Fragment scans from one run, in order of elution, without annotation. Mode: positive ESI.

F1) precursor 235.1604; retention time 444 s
185.125=140; 186.124=130; 194.136=130; 203.145=207; 204.033=151; 209.233=204; 212.145=545; 215.791=138; 221.150=1000; 235.164=145

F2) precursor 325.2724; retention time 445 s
221.183=132; 225.100=228; 250.129=179; 255.223=27; 278.901=69; 290.080=143; 291.694=43; 307.262=125; 323.248=72; 325.274=1000

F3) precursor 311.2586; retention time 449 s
85.102=562; 149.137=660; 159.069=1000; 271.898=132; 287.928=500

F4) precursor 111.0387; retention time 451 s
88.024=1000; 97.991=510

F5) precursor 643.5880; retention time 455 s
153.001=162; 189.024=131; 230.142=139; 244.902=137; 254.882=152; 392.301=136; 515.948=171; 554.710=156; 562.783=146; 643.587=1000

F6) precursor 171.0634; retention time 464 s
84.923=38; 97.075=217; 130.061=212; 134.978=132; 139.981=108; 151.064=225; 171.062=1000

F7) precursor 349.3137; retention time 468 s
113.102=339; 131.082=270; 133.093=226; 147.075=300; 149.101=240; 291.230=289; 314.162=220; 314.308=237; 331.303=1000; 332.307=278

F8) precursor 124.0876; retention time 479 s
76.237=11; 124.088=1000

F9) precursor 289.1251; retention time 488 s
107.072=340; 151.975=56; 185.188=56; 220.940=140; 227.193=65; 267.894=262; 270.887=252; 284.918=318; 285.924=140; 289.128=1000

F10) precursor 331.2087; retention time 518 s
91.057=148; 116.061=35; 205.111=200; 284.789=136; 309.871=113; 313.289=97; 314.136=37; 329.196=371; 329.246=111; 331.213=1000

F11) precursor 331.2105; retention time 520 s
128.954=162; 162.907=66; 191.078=131; 246.097=37; 259.894=127; 285.809=72; 295.198=187; 329.219=275; 329.256=131; 331.208=1000

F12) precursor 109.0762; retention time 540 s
83.176=1000; 89.294=1000

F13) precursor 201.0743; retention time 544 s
133.966=140; 138.882=54; 164.937=54; 190.076=52; 201.076=1000

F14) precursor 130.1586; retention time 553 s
122.062=41; 130.159=1000

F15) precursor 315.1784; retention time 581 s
155.905=39; 195.849=39; 219.279=41; 255.229=39; 297.290=151; 315.177=1000

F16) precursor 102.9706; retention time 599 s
79.018=59; 84.960=1000; 88.024=336; 97.029=163; 99.026=59; 102.970=260

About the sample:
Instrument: maXis
Run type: blank
Method: C18 reverse phase, ESI positive, maXis
Dataset: Shiseido skin samples
